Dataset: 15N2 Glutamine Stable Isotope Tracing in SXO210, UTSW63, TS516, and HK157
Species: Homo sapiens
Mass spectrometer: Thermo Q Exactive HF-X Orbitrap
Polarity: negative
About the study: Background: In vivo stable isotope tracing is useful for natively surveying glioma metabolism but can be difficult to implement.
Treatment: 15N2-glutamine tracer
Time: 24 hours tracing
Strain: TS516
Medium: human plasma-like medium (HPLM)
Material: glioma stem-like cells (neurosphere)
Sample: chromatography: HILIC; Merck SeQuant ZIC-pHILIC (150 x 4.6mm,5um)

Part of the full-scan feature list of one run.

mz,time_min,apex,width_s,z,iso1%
196.013,9.48,5.2e4,6,-,-
275.021,9.50,1.9e5,6,-,-
268.947,9.50,6.3e4,5,-,-
290.929,9.50,4.8e4,5,-,-
614.241,9.50,4.7e4,11,-,-
133.042,9.52,9.0e5,5,-,-
132.985,9.52,5.3e5,6,1,6
321.063,9.52,1.9e5,9,-,-
133.022,9.52,1.8e5,5,-,-
252.973,9.52,1.8e5,7,-,-
236.999,9.52,1.0e5,7,-,-
289.017,9.52,8.9e4,5,-,-
391.946,9.52,5.9e4,11,-,-
274.955,9.52,5.8e4,5,-,-
170.970,9.52,5.0e4,7,-,-
133.043,9.54,6.9e5,8,-,-
71.014,9.54,4.1e5,9,-,-
313.969,9.54,4.0e5,9,-,-
133.017,9.54,3.4e5,8,-,-
72.993,9.54,2.6e5,69,-,-
199.969,9.54,2.3e5,12,-,-
133.005,9.54,1.8e5,8,-,-
133.018,9.54,1.3e5,8,-,-
167.002,9.54,1.2e5,12,-,-
316.962,9.54,1.1e5,8,-,-
198.954,9.54,1.0e5,68,-,-
377.532,9.54,7.1e4,6,-,-
285.989,9.54,5.1e4,51,-,-
222.007,9.54,5.0e4,7,-,-
186.998,9.54,4.9e4,28,-,-
706.989,9.54,4.7e4,12,-,-
235.991,9.56,6.9e5,12,1,5
392.942,9.56,1.7e5,11,-,-
315.964,9.56,1.4e5,11,1,28
133.025,9.56,9.2e4,8,-,-
168.949,9.56,6.8e4,28,-,-
224.023,9.56,6.3e4,5,-,-
483.006,9.56,6.2e4,12,-,-
535.037,9.56,6.1e4,8,-,-
320.067,9.56,5.4e4,7,-,-
587.029,9.57,3.9e5,11,1,51
385.029,9.57,1.7e5,12,-,-
482.009,9.57,9.4e4,13,-,-
138.019,9.57,4.7e4,56,-,-
117.056,9.57,4.6e4,12,-,-
722.962,9.57,4.6e4,7,-,-
384.032,9.59,2.9e5,9,1,10
603.003,9.59,1.7e5,11,1,58
401.003,9.59,1.0e5,8,-,-
194.996,9.59,9.5e4,11,-,-
609.011,9.59,7.9e4,11,1,53
377.033,9.59,6.1e4,14,-,-
466.036,9.59,5.8e4,6,-,-
282.020,9.59,4.5e4,12,-,-
291.083,9.61,6.4e5,7,1,9
400.006,9.61,1.4e5,9,-,-
211.004,9.61,1.2e5,7,-,-
319.043,9.61,1.1e5,12,-,-
440.028,9.61,9.0e4,6,-,-
503.991,9.61,4.5e4,13,-,-
182.997,9.63,6.6e5,7,-,-
259.022,9.63,4.7e5,11,1,7
139.999,9.63,2.5e5,21,-,-
265.148,9.63,1.6e5,53,-,-
135.031,9.63,7.6e4,5,-,-
624.985,9.63,6.1e4,12,1,52
164.986,9.63,6.1e4,4,-,-
175.037,9.63,5.6e4,8,-,-
567.052,9.63,4.8e4,6,-,-
685.006,9.63,4.7e4,12,-,-
115.999,9.65,5.3e5,9,-,-
137.998,9.65,2.2e5,7,-,-
120.971,9.65,8.5e4,7,-,-
146.009,9.67,6.7e4,7,-,-
167.997,9.71,4.7e4,11,-,-
275.088,9.73,9.5e4,9,-,-
276.085,9.73,7.2e4,8,-,-
356.898,9.73,5.2e4,68,-,-
220.887,9.77,9.2e4,46,-,-
154.062,9.77,6.7e4,47,-,-
215.033,9.79,7.1e5,15,-,-
116.928,9.79,2.0e5,15,-,-
76.970,9.81,1.7e5,174,-,-
366.986,9.81,4.8e4,42,-,-
156.991,9.83,6.6e5,12,-,-
152.986,9.83,5.4e5,7,-,-
132.030,9.83,2.1e5,28,-,-
235.953,9.83,1.5e5,21,-,-
209.934,9.83,8.7e4,45,-,-
176.033,9.85,1.2e5,8,-,-
140.986,9.85,5.4e4,29,-,-
177.030,9.85,5.3e4,8,-,-
169.031,9.87,6.1e4,20,-,-
542.220,9.89,6.4e4,16,-,-
116.928,9.91,2.2e5,9,-,-
224.847,9.91,5.0e4,29,-,-
338.066,9.93,2.2e5,7,1,13
339.063,9.93,8.0e4,9,-,-
200.986,9.93,6.4e4,9,-,-
132.982,9.93,4.4e4,31,-,-
305.068,9.95,2.2e5,12,-,-
225.005,9.95,1.7e5,68,-,-
157.999,9.95,1.4e5,52,-,-
633.127,9.95,1.2e5,12,-,-
588.976,9.95,7.2e4,14,1,46
257.924,9.95,7.1e4,68,-,-
209.030,9.95,4.4e4,29,-,-
611.144,9.97,5.1e5,12,1,64
426.022,9.97,2.9e5,16,-,-
263.475,9.97,2.6e5,13,-,-
146.046,9.97,1.7e5,11,-,-
427.018,9.97,9.5e4,15,-,-
634.123,9.97,8.8e4,11,1,26
175.038,9.97,8.2e4,8,-,-
316.044,9.97,7.1e4,14,-,-
124.007,9.97,4.9e4,21,-,-
742.068,9.97,4.9e4,9,-,-
135.031,9.97,4.5e4,15,-,-
506.984,9.99,3.9e5,12,1,10
174.040,9.99,2.5e5,12,-,-
291.083,9.99,2.4e5,8,-,-
527.970,9.99,2.2e5,14,-,-
336.898,9.99,1.6e5,54,-,-
305.566,9.99,1.4e5,12,2,29
195.992,9.99,1.3e5,9,-,-
208.065,9.99,1.2e5,40,-,-
293.486,9.99,9.4e4,15,2,37
543.944,9.99,9.4e4,14,-,-
565.926,9.99,8.6e4,13,-,-
139.007,9.99,8.5e4,39,-,-
549.952,9.99,7.4e4,16,-,-
168.986,9.99,6.8e4,9,-,-
203.067,9.99,6.2e4,13,-,-
263.973,9.99,5.9e4,16,2,52
272.089,9.99,4.9e4,15,-,-
344.998,9.99,4.8e4,16,-,-
403.991,10.01,2.6e5,12,-,-
587.979,10.01,1.6e5,15,-,-
527.957,10.01,7.8e4,15,-,-
528.967,10.01,7.1e4,13,-,-
168.949,10.01,6.8e4,11,-,-
620.020,10.01,5.9e4,11,-,-
327.181,10.01,5.2e4,46,-,-
649.100,10.01,4.9e4,14,-,-
402.994,10.03,5.4e5,12,-,-
361.007,10.03,1.5e5,22,-,-
241.979,10.03,1.3e5,11,-,-
404.988,10.03,1.2e5,12,-,-
424.977,10.03,8.3e4,12,-,-
110.940,10.03,5.1e4,83,-,-
297.153,10.03,4.8e4,40,-,-
116.928,10.04,2.3e5,6,-,-
142.929,10.04,6.6e4,43,-,-
160.949,10.04,5.4e4,148,-,-
236.023,10.06,6.6e5,8,1,10
278.928,10.10,6.6e4,41,-,-
185.010,10.12,8.5e5,92,-,-
258.921,10.12,2.1e5,69,-,-
168.948,10.12,7.1e4,20,-,-
344.958,10.12,6.4e4,45,-,-
216.036,10.12,5.3e4,44,-,-
208.934,10.14,9.1e5,45,-,-
116.972,10.14,1.8e5,44,-,-
286.912,10.14,1.5e5,18,-,-
246.981,10.14,1.4e5,48,-,-
351.012,10.14,8.6e4,60,-,-
589.071,10.14,7.6e4,11,-,-
288.909,10.14,7.3e4,21,-,-
388.891,10.14,6.1e4,46,-,-
210.931,10.16,3.1e5,46,-,-
128.010,10.16,1.7e5,52,-,-
232.979,10.16,1.7e5,46,-,-
404.005,10.16,4.7e4,18,-,-
173.957,10.18,2.3e5,41,1,15
402.011,10.18,9.2e4,13,-,-
588.075,10.18,7.2e4,11,-,-
254.961,10.18,6.4e4,42,-,-
318.921,10.18,5.8e4,44,-,-
154.947,10.20,5.1e5,45,-,-
232.924,10.20,3.2e5,44,-,-
220.944,10.20,1.8e5,45,-,-
174.954,10.20,1.3e5,42,-,-
302.947,10.20,7.6e4,45,-,-
223.020,10.20,6.5e4,47,-,-
286.973,10.20,5.0e4,46,-,-
184.938,10.20,4.5e4,63,-,-
116.928,10.22,3.3e5,12,-,-
262.955,10.22,1.7e5,46,-,-
292.891,10.22,7.0e4,42,-,-
204.913,10.22,7.0e4,46,-,-
118.969,10.22,6.2e4,44,-,-
286.916,10.22,6.1e4,40,-,-
155.947,10.22,5.3e4,19,-,-
119.059,10.22,5.1e4,26,-,-
141.048,10.22,4.4e4,28,-,-
181.000,10.24,3.0e5,23,-,-
204.970,10.24,1.2e5,49,-,-
340.924,10.24,1.0e5,62,-,-
196.983,10.24,6.8e4,49,-,-
302.890,10.24,5.6e4,26,-,-
370.881,10.24,5.2e4,35,-,-
313.931,10.24,4.6e4,15,-,-
88.988,10.26,2.8e5,7,-,-
204.989,10.26,9.6e4,19,-,-
236.918,10.26,8.5e4,46,-,-
265.048,10.26,8.4e4,8,-,-
275.088,10.26,6.7e4,9,-,-
233.924,10.26,5.8e4,19,-,-
360.932,10.26,5.3e4,28,-,-
215.032,10.28,8.0e5,31,-,-
217.029,10.28,2.4e5,45,-,-
181.009,10.28,2.3e5,52,-,-
328.925,10.30,2.2e5,47,1,14
328.984,10.30,5.5e4,47,-,-
149.009,10.32,9.0e4,66,-,-
364.018,10.32,5.3e4,6,-,-
195.905,10.34,8.9e4,36,-,-
224.845,10.34,6.1e4,9,-,-
460.998,10.34,4.8e4,5,-,-
194.906,10.36,7.6e5,45,-,-
261.072,10.36,6.9e5,7,1,8
325.065,10.36,5.8e5,7,1,13
341.039,10.36,2.5e5,7,-,-
406.902,10.36,2.4e5,50,1,22
146.046,10.36,2.3e5,7,-,-
272.883,10.36,2.3e5,35,-,-
347.047,10.36,2.0e5,6,-,-
326.062,10.36,1.6e5,7,-,-
363.021,10.36,1.5e5,8,-,-
342.036,10.36,8.6e4,6,-,-
158.009,10.36,8.0e4,15,-,-
445.024,10.36,6.4e4,7,-,-
337.898,10.36,5.8e4,11,-,-
429.050,10.36,5.2e4,6,-,-
262.070,10.36,4.9e4,6,-,-
288.949,10.38,6.8e5,6,-,-
96.009,10.38,4.2e5,6,-,-
247.057,10.38,4.2e5,5,-,-
98.955,10.38,3.9e5,5,-,-
291.083,10.38,3.7e5,3,-,-
210.972,10.38,2.0e5,8,-,-
287.953,10.38,1.9e5,6,-,-
403.008,10.38,1.4e5,5,-,-
226.035,10.38,1.2e5,6,-,-
270.939,10.38,1.2e5,7,-,-
366.926,10.38,1.1e5,5,-,-
248.054,10.38,1.1e5,6,-,-
129.032,10.38,9.0e4,6,-,-
289.949,10.38,8.1e4,8,-,-
176.994,10.38,7.8e4,23,-,-
155.046,10.38,6.6e4,5,-,-
210.007,10.38,5.9e4,14,-,-
209.976,10.38,4.9e4,15,-,-
360.010,10.38,4.8e4,5,-,-
423.032,10.40,2.6e5,7,-,-
445.014,10.40,1.4e5,6,-,-
460.988,10.40,1.1e5,6,-,-
439.006,10.40,9.0e4,5,-,-
404.043,10.40,8.2e4,6,-,-
102.056,10.40,6.8e4,8,-,-
482.970,10.40,6.7e4,5,-,-
276.847,10.42,2.9e5,10,-,-
216.918,10.42,2.7e5,6,-,-
296.921,10.42,7.7e4,8,-,-
232.893,10.42,5.9e4,10,-,-
99.009,10.42,5.7e4,28,-,-
454.825,10.42,5.2e4,6,-,-
358.840,10.44,2.1e5,7,-,-
354.061,10.44,1.6e5,10,-,-
236.883,10.44,1.5e5,5,-,-
224.847,10.44,1.5e5,6,-,-
294.886,10.44,1.1e5,7,-,-
368.806,10.44,9.7e4,6,-,-
356.888,10.44,9.3e4,9,-,-
390.788,10.44,8.4e4,7,-,-
156.927,10.44,7.1e4,7,-,-
218.913,10.44,5.9e4,7,-,-
254.903,10.44,5.4e4,5,-,-
308.048,10.44,5.0e4,8,-,-
426.997,10.44,4.5e4,7,-,-
320.883,10.44,4.4e4,6,-,-
336.859,10.45,6.7e5,7,-,-
176.917,10.45,5.7e5,6,-,-
472.782,10.45,4.5e5,6,-,-
352.833,10.45,4.3e5,7,-,-
97.959,10.45,4.3e5,7,-,-
196.931,10.45,3.8e5,5,-,-
456.808,10.45,3.4e5,6,-,-
218.905,10.45,3.3e5,7,-,-
195.926,10.45,3.2e5,7,-,-
79.957,10.45,3.1e5,7,-,-
196.885,10.45,2.5e5,7,-,-
374.814,10.45,2.4e5,7,-,-
175.937,10.45,2.0e5,8,-,-
488.755,10.45,1.8e5,5,-,-
254.894,10.45,1.5e5,5,-,-
608.705,10.45,1.4e5,5,-,-
592.731,10.45,1.4e5,5,-,-
217.948,10.45,1.1e5,8,-,-
338.854,10.45,9.7e4,5,-,-
234.879,10.45,9.6e4,7,-,-
576.756,10.45,9.6e4,5,-,-
604.070,10.45,8.6e4,8,-,-
218.885,10.45,8.5e4,7,-,-
259.839,10.45,8.4e4,5,-,-
474.778,10.45,8.0e4,5,-,-
314.877,10.45,7.4e4,6,-,-
233.982,10.45,7.2e4,7,-,-
278.911,10.45,6.8e4,7,-,-
98.938,10.45,6.6e4,6,-,-
234.882,10.45,6.1e4,5,-,-
217.908,10.45,6.0e4,7,-,-
458.803,10.45,5.8e4,5,-,-
300.892,10.45,5.8e4,8,-,-
354.828,10.45,5.7e4,5,-,-
510.737,10.45,5.6e4,7,-,-
355.058,10.45,5.5e4,9,-,-
85.004,10.45,4.4e4,111,-,-
238.891,10.47,3.3e5,9,-,-
218.944,10.47,3.1e5,9,-,-
134.916,10.47,3.1e5,9,-,-
254.865,10.47,2.7e5,9,-,-
200.986,10.47,2.5e5,10,-,-
260.873,10.47,2.0e5,10,-,-
178.963,10.47,1.7e5,12,-,-
176.934,10.47,1.1e5,7,-,-
494.763,10.47,9.0e4,7,-,-
154.918,10.47,7.8e4,10,-,-
412.770,10.47,7.8e4,7,-,-
434.752,10.47,6.8e4,8,-,-
380.822,10.47,6.0e4,5,-,-
605.067,10.47,5.5e4,12,-,-
430.863,10.47,5.2e4,10,-,-
240.887,10.47,4.9e4,7,-,-
194.920,10.47,4.9e4,5,-,-
389.051,10.49,3.0e5,5,-,-
312.894,10.49,1.6e5,9,-,-
359.040,10.49,1.6e5,9,-,-
253.914,10.49,1.5e5,8,-,-
292.821,10.49,1.5e5,10,-,-
254.911,10.49,1.3e5,9,-,-
254.991,10.49,9.7e4,8,-,-
374.824,10.49,7.7e4,10,-,-
396.796,10.49,7.4e4,8,-,-
418.778,10.49,7.0e4,8,-,-
374.898,10.49,4.6e4,7,-,-
291.083,10.51,6.4e5,4,-,-
270.925,10.51,4.4e5,5,-,-
200.945,10.51,4.1e5,13,-,-
330.892,10.51,1.4e5,5,-,-
187.026,10.51,1.3e5,18,-,-
348.902,10.51,1.2e5,3,-,-
358.850,10.51,8.6e4,10,-,-
294.993,10.51,5.3e4,13,-,-
256.911,10.51,5.0e4,10,-,-
240.937,10.51,4.7e4,7,-,-
315.041,10.53,5.6e5,6,1,15
343.995,10.53,5.0e5,5,-,-
261.072,10.53,4.8e5,5,-,-
289.067,10.53,3.7e5,5,-,-
271.057,10.53,2.2e5,4,-,-
361.007,10.53,1.5e5,6,-,-
181.000,10.53,1.5e5,20,-,-
336.898,10.53,1.5e5,41,1,26
283.029,10.53,1.2e5,38,-,-
132.030,10.53,1.2e5,7,-,-
298.922,10.53,1.1e5,15,-,-
282.948,10.53,9.5e4,6,-,-
366.927,10.53,7.7e4,4,-,-
213.989,10.53,5.8e4,20,-,-
367.105,10.53,5.5e4,5,-,-
170.997,10.53,5.2e4,14,-,-
115.999,10.55,2.9e5,52,-,-
307.073,10.55,9.9e4,28,-,-
160.015,10.57,1.4e5,23,-,-
208.934,10.59,6.7e5,72,-,-
169.030,10.59,6.2e4,16,-,-
209.934,10.59,5.9e4,75,-,-
215.032,10.61,7.9e5,96,-,-
217.029,10.61,2.5e5,99,-,-
210.931,10.63,2.6e5,77,-,-
153.981,10.63,1.3e5,9,-,-
292.891,10.63,8.1e4,63,-,-
140.986,10.63,5.2e4,23,-,-
340.924,10.65,1.1e5,124,-,-
110.036,10.65,7.8e4,99,-,-
173.957,10.69,2.4e5,102,-,-
270.101,10.69,1.6e5,401,-,-
100.985,10.69,1.2e5,320,-,-
118.969,10.69,5.8e4,137,-,-
257.924,10.69,5.6e4,58,-,-
282.957,10.69,5.2e4,69,-,-
262.955,10.71,2.0e5,138,-,-
293.045,10.71,6.3e4,11,-,-
96.969,10.73,8.5e5,34,-,-
116.928,10.73,7.0e5,16,-,-
442.017,10.73,1.9e5,15,-,-
174.954,10.73,1.5e5,104,-,-
443.013,10.73,1.3e5,15,-,-
276.931,10.73,6.5e4,72,-,-
